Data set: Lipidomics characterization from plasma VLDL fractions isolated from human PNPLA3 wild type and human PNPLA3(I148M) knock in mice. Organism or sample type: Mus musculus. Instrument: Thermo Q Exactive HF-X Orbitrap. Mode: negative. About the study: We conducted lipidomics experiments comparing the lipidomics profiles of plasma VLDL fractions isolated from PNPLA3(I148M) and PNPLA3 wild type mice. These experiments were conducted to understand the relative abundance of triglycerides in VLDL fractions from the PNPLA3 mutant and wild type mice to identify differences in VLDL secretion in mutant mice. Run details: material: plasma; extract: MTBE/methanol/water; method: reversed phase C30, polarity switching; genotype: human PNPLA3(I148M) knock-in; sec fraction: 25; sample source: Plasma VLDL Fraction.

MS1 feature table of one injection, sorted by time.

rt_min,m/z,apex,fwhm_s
21.88,384.949,1.7e5,22
21.88,228.905,8.7e4,7
21.88,763.605,8.5e4,13
21.89,269.140,1.1e5,34
21.89,274.977,9.9e4,24
21.89,484.446,7.0e4,6
21.91,681.641,1.2e5,14
21.91,780.753,1.2e5,31
21.91,719.588,1.1e5,18
21.91,341.158,1.0e5,8
21.91,303.132,9.6e4,10
21.91,727.601,9.4e4,10
21.92,442.895,2.7e5,8
21.92,735.726,1.6e5,8
21.92,273.121,1.6e5,13
21.92,762.603,1.5e5,59
21.92,239.073,1.3e5,10
21.92,264.096,1.3e5,11
21.92,286.116,1.2e5,17
21.92,489.930,1.2e5,8
21.92,345.104,9.6e4,6
21.92,380.961,9.5e4,5
21.94,709.647,2.8e5,9
21.94,294.953,2.3e5,9
21.94,279.010,2.3e5,5
21.94,446.906,2.2e5,7
21.94,321.944,2.2e5,6
21.94,402.885,2.1e5,6
21.94,218.078,2.0e5,16
21.94,301.077,1.9e5,7
21.94,733.746,1.5e5,8
21.94,496.483,1.5e5,7
21.94,414.985,1.4e5,8
21.94,525.471,1.4e5,20
21.94,609.586,1.2e5,7
21.94,456.898,1.2e5,117
21.94,665.648,1.2e5,8
21.94,427.157,1.1e5,43
21.94,542.855,1.0e5,32
21.94,262.990,9.9e4,17
21.94,295.016,8.4e4,4
21.95,731.624,2.6e5,8
21.95,300.082,2.6e5,6
21.95,677.683,2.5e5,6
21.95,443.152,2.5e5,5
21.95,253.089,2.4e5,9
21.95,467.948,2.4e5,7
21.95,402.985,2.3e5,9
21.95,371.902,2.2e5,5
21.95,334.998,2.2e5,7
21.95,362.942,2.1e5,5
21.95,301.116,2.1e5,22
21.95,267.010,2.0e5,4
21.95,224.972,2.0e5,25
21.95,314.109,2.0e5,5
21.95,311.169,1.8e5,5
21.95,435.894,1.8e5,4
21.95,332.922,1.8e5,5
21.95,308.917,1.7e5,8
21.95,535.936,1.7e5,10
21.95,343.926,1.4e5,6
21.95,279.122,1.4e5,7
21.95,514.894,1.4e5,11
21.95,208.049,1.3e5,9
21.95,246.121,1.3e5,4
21.95,457.168,1.2e5,4
21.95,229.050,1.2e5,4
21.95,407.146,1.2e5,7
21.95,400.109,1.2e5,16
21.95,376.904,1.1e5,9
21.95,507.877,1.1e5,16
21.95,361.148,1.1e5,37
21.95,457.920,1.1e5,7
21.95,208.073,1.1e5,5
21.95,248.830,1.0e5,17
21.95,300.132,1.0e5,10
21.95,258.121,9.9e4,7
21.95,365.135,9.7e4,13
21.95,247.794,9.4e4,9
21.95,201.113,8.6e4,19
21.97,663.668,2.9e5,7
21.97,551.542,2.9e5,8
21.97,537.526,2.8e5,8
21.97,242.176,2.4e5,15
21.97,421.943,2.3e5,7
21.97,367.907,2.2e5,8
21.97,396.892,2.1e5,6
21.97,333.939,2.1e5,10
21.97,400.910,2.0e5,5
21.97,257.126,2.0e5,7
21.97,439.889,1.8e5,6
21.97,386.130,1.8e5,9
21.97,538.529,1.8e5,6
21.97,482.467,1.7e5,10
21.97,230.098,1.7e5,10
21.97,637.616,1.6e5,7
21.97,705.714,1.5e5,11
21.97,440.420,1.5e5,15
21.97,341.108,1.5e5,5
21.97,401.926,1.4e5,7
21.97,291.087,1.3e5,7
21.97,294.098,1.3e5,6
21.97,553.503,1.2e5,8
21.97,356.120,1.2e5,4
21.97,323.036,1.2e5,8
21.97,470.973,1.2e5,4
21.97,385.135,1.2e5,45
21.97,719.730,1.1e5,7
21.97,596.571,1.1e5,8
21.97,334.898,1.1e5,4
21.97,763.757,1.1e5,10
21.97,744.599,1.1e5,5
21.97,277.071,1.0e5,6
21.97,471.146,9.4e4,7
21.97,497.440,9.2e4,8
21.97,383.354,8.7e4,10
21.97,531.410,8.7e4,5
21.98,588.899,2.6e5,9
21.98,204.970,2.3e5,10
21.98,737.581,1.3e5,11
21.98,624.603,1.3e5,10
21.98,342.053,1.3e5,25
21.98,248.888,1.2e5,4
21.98,255.110,1.1e5,11
21.98,444.892,1.1e5,3
21.98,351.119,9.0e4,6
21.98,215.128,8.4e4,19
22.00,278.111,1.8e5,17
22.00,213.099,1.1e5,18
22.00,293.103,1.1e5,16
22.00,250.160,1.1e5,12
22.00,506.873,1.0e5,11
22.01,521.915,1.8e5,14
22.01,653.609,1.6e5,56
22.01,329.159,1.5e5,8
22.01,241.095,1.3e5,15
22.01,212.911,1.1e5,9
22.01,300.976,9.1e4,10
22.01,590.832,7.1e4,17
22.02,690.956,1.7e5,18
22.02,249.213,1.2e5,28
22.02,586.838,1.2e5,47
22.04,737.704,1.1e5,10
22.04,765.734,8.0e4,8
22.04,697.661,7.6e4,4
22.04,486.953,7.5e4,10
22.05,620.865,7.0e4,10
22.07,543.027,2.4e5,15
22.07,472.912,8.3e4,13
22.08,243.060,1.2e5,7
22.08,470.914,7.7e4,18
22.10,466.945,1.2e5,14
22.10,230.042,9.6e4,17
22.10,460.892,7.1e4,7
22.11,864.847,9.6e4,13
22.11,568.890,7.8e4,8
22.11,534.866,6.4e4,5
22.13,426.951,1.1e5,13
22.13,508.894,7.9e4,17
22.13,504.879,7.4e4,9
22.14,835.813,1.5e5,48
22.14,654.612,1.1e5,22
22.14,497.440,9.6e4,14
22.14,200.919,9.4e4,15
22.16,613.566,1.0e5,14
22.16,202.918,8.7e4,12
22.16,559.441,7.9e4,7
22.17,797.604,2.2e5,14
22.17,247.094,9.9e4,16
22.17,585.535,9.7e4,17
22.17,490.859,8.6e4,15
22.17,239.129,8.0e4,14
22.17,570.890,7.1e4,9
22.18,770.962,2.9e5,207
22.18,429.357,7.7e4,7
22.18,241.144,6.7e4,11
22.20,625.577,2.3e5,23
22.20,529.472,1.4e5,13
22.20,403.159,8.1e4,5
22.21,209.154,2.3e5,66
22.21,808.785,1.1e5,16
22.21,269.140,1.0e5,14
22.21,458.393,8.0e4,5
22.24,248.949,2.3e5,5
22.24,863.844,1.6e5,17
22.24,836.816,1.2e5,12
22.24,891.876,1.0e5,46
22.26,514.455,1.4e5,70
22.26,854.961,1.1e5,23
22.26,358.086,1.1e5,21
22.26,246.977,8.7e4,30
22.26,556.872,8.4e4,16
22.27,595.568,2.3e5,12
22.27,763.756,1.6e5,11
22.27,719.587,1.3e5,11
22.27,407.146,1.3e5,20
22.27,262.990,1.2e5,23
22.27,213.056,9.9e4,10
22.27,229.937,8.2e4,8
22.29,287.099,2.9e5,15
22.29,385.939,2.8e5,17
22.29,237.076,2.4e5,17
22.29,224.974,2.2e5,3
22.29,317.082,2.1e5,9
22.29,705.714,1.9e5,9
22.29,446.906,1.6e5,5
22.29,693.679,1.5e5,6
22.29,244.107,1.3e5,24
22.29,229.051,1.3e5,4
22.29,276.104,1.3e5,49
22.29,791.787,1.1e5,12
22.29,426.405,1.1e5,18
22.29,457.920,1.0e5,7
22.29,315.143,9.9e4,13
22.29,497.459,9.6e4,7
22.30,346.998,2.9e5,6
22.30,367.135,2.9e5,7
22.30,691.699,2.8e5,8
22.30,565.557,2.6e5,10
22.30,551.542,2.5e5,13
22.30,743.596,2.3e5,10
22.30,455.151,2.3e5,7
22.30,301.077,2.0e5,9
22.30,325.185,2.0e5,29
22.30,253.089,1.7e5,11
22.30,282.087,1.6e5,7
22.30,733.746,1.5e5,7
22.30,356.981,1.4e5,6
22.30,327.093,1.3e5,6
22.30,580.576,1.3e5,6
22.30,594.592,1.3e5,17
22.30,265.951,1.3e5,9
22.30,761.776,1.2e5,8
22.30,389.932,1.2e5,5
22.30,1011.873,1.2e5,13
22.30,341.158,1.2e5,11
22.30,469.427,1.2e5,7
22.30,763.607,1.2e5,10
22.30,332.922,1.1e5,4
22.30,264.095,1.1e5,7
22.30,624.603,1.1e5,6
22.30,247.794,1.0e5,7
22.30,369.067,9.4e4,9
22.30,355.125,8.6e4,5
22.30,209.927,7.6e4,7
22.31,442.895,2.8e5,10
22.31,367.907,2.8e5,5
22.31,443.152,2.6e5,6
22.31,333.939,2.5e5,7
22.31,378.919,2.5e5,7
22.31,310.931,2.4e5,8
22.31,264.935,2.4e5,9
22.31,334.998,2.2e5,7
22.31,224.970,2.0e5,28
22.31,357.077,2.0e5,5
22.31,208.049,1.8e5,8
22.31,343.926,1.7e5,8
22.31,386.130,1.6e5,9
22.31,294.098,1.6e5,13
22.31,469.914,1.6e5,8
22.31,371.902,1.6e5,9
22.31,468.897,1.5e5,5
22.31,400.910,1.4e5,5
22.31,375.164,1.4e5,34
22.31,294.953,1.3e5,5
22.31,435.895,1.3e5,4
22.31,427.156,1.3e5,5
22.31,296.890,1.3e5,6
22.31,400.109,1.3e5,25
22.31,414.985,1.3e5,6
22.31,364.878,1.2e5,6
22.31,365.135,1.2e5,16
22.31,710.650,1.1e5,11
22.31,736.729,1.1e5,12
22.31,280.083,1.1e5,9
22.31,557.917,9.0e4,8
22.31,775.793,7.8e4,5
22.33,677.683,2.8e5,7
22.33,399.960,2.7e5,7
22.33,511.474,2.4e5,10
22.33,204.970,2.3e5,9
22.33,397.369,2.2e5,14
22.33,402.985,2.2e5,7
22.33,308.917,2.1e5,5
22.33,313.046,2.0e5,13
22.33,321.944,1.9e5,6
22.33,439.889,1.9e5,10
22.33,510.882,1.9e5,10
22.33,713.621,1.8e5,13
22.33,489.930,1.7e5,8
22.33,538.529,1.7e5,8
22.33,665.648,1.4e5,9
22.33,293.103,1.4e5,13
22.33,470.973,1.4e5,6
22.33,341.108,1.3e5,9
22.33,240.929,1.3e5,3
22.33,267.010,1.2e5,11
22.33,789.808,1.2e5,7
22.33,609.585,1.1e5,7
22.33,255.110,1.1e5,12
22.33,291.087,1.0e5,8
22.33,303.132,1.0e5,12
22.33,568.540,9.4e4,14
22.33,208.073,9.4e4,8
22.33,393.130,9.2e4,9
22.33,372.126,9.2e4,12
22.34,663.667,2.7e5,10
22.34,579.573,2.5e5,11
22.34,413.091,2.5e5,17
22.34,428.102,2.3e5,10
22.34,421.943,2.0e5,14
22.34,396.892,1.9e5,6
22.34,747.762,1.5e5,5
22.34,510.498,1.5e5,19
22.34,496.483,1.4e5,18
22.34,277.072,1.4e5,7
22.34,357.227,1.3e5,10
22.34,566.561,1.3e5,10
22.34,342.054,1.3e5,10
22.34,578.870,1.2e5,10
22.34,525.490,1.2e5,6
22.34,383.118,1.2e5,6
22.34,339.200,1.1e5,4
22.34,552.544,1.1e5,8
22.34,399.150,1.0e5,28
22.34,429.136,1.0e5,4
22.34,361.148,9.3e4,8
22.34,727.600,9.3e4,5
22.34,559.440,7.4e4,10
22.36,506.897,2.5e5,68
22.36,411.385,2.5e5,29
22.36,401.926,1.5e5,9
22.36,586.839,1.3e5,6
22.36,608.608,1.2e5,13
22.36,486.424,1.2e5,31
22.36,471.146,7.9e4,5
22.36,432.866,7.3e4,3
22.39,248.937,1.8e5,6
22.39,224.974,1.5e5,5
22.39,508.894,9.7e4,51
22.39,654.611,8.0e4,8
22.39,201.113,7.4e4,3
22.40,779.750,2.6e5,19
22.40,724.690,2.5e5,16
22.40,529.473,1.6e5,22
22.40,494.853,1.0e5,7
22.40,737.703,1.0e5,15
22.40,626.580,8.9e4,4
22.40,462.323,6.7e4,11
22.42,249.023,1.3e5,15
22.42,557.504,1.0e5,6
22.42,239.129,9.6e4,21
22.42,249.116,9.5e4,6
22.43,247.094,1.2e5,19
22.43,588.836,1.1e5,6
22.43,613.567,1.1e5,22
22.45,557.834,1.7e5,8
22.45,200.919,9.6e4,12
22.46,346.872,1.3e5,3
22.46,641.598,8.3e4,14
22.47,780.753,1.8e5,21
22.47,262.075,1.3e5,14
22.47,300.976,9.5e4,21
22.47,522.912,9.3e4,16
22.47,501.441,9.1e4,17
22.49,807.781,1.9e5,24
22.49,947.937,1.0e5,10
22.50,428.964,2.6e5,18
22.50,752.722,2.2e5,38
22.50,919.906,1.1e5,20
22.50,466.945,1.0e5,29
22.50,348.870,9.1e4,4
22.50,230.042,8.5e4,13
22.50,202.918,7.9e4,9
22.50,484.447,7.7e4,4
22.52,797.604,1.7e5,21
22.52,248.829,1.1e5,26
22.52,250.161,1.0e5,18
22.52,556.871,9.4e4,11
22.54,594.964,1.0e5,19
22.55,814.602,1.4e5,21
22.56,248.949,2.8e5,19
22.56,863.844,1.6e5,22
22.56,246.121,7.3e4,17
22.58,892.879,1.4e5,21
22.58,200.919,9.1e4,13
22.60,681.640,1.0e5,24
22.61,426.951,1.1e5,18
22.62,653.609,1.7e5,23
22.62,542.486,1.4e5,33
22.62,891.876,1.4e5,21
22.62,269.140,1.3e5,19
22.62,798.607,1.0e5,17
22.62,572.889,1.0e5,9
22.64,585.535,1.2e5,21
22.65,248.945,2.8e5,10
22.65,696.659,2.6e5,24
22.67,231.049,7.5e4,14
22.69,864.846,1.1e5,21
22.69,506.873,8.9e4,23
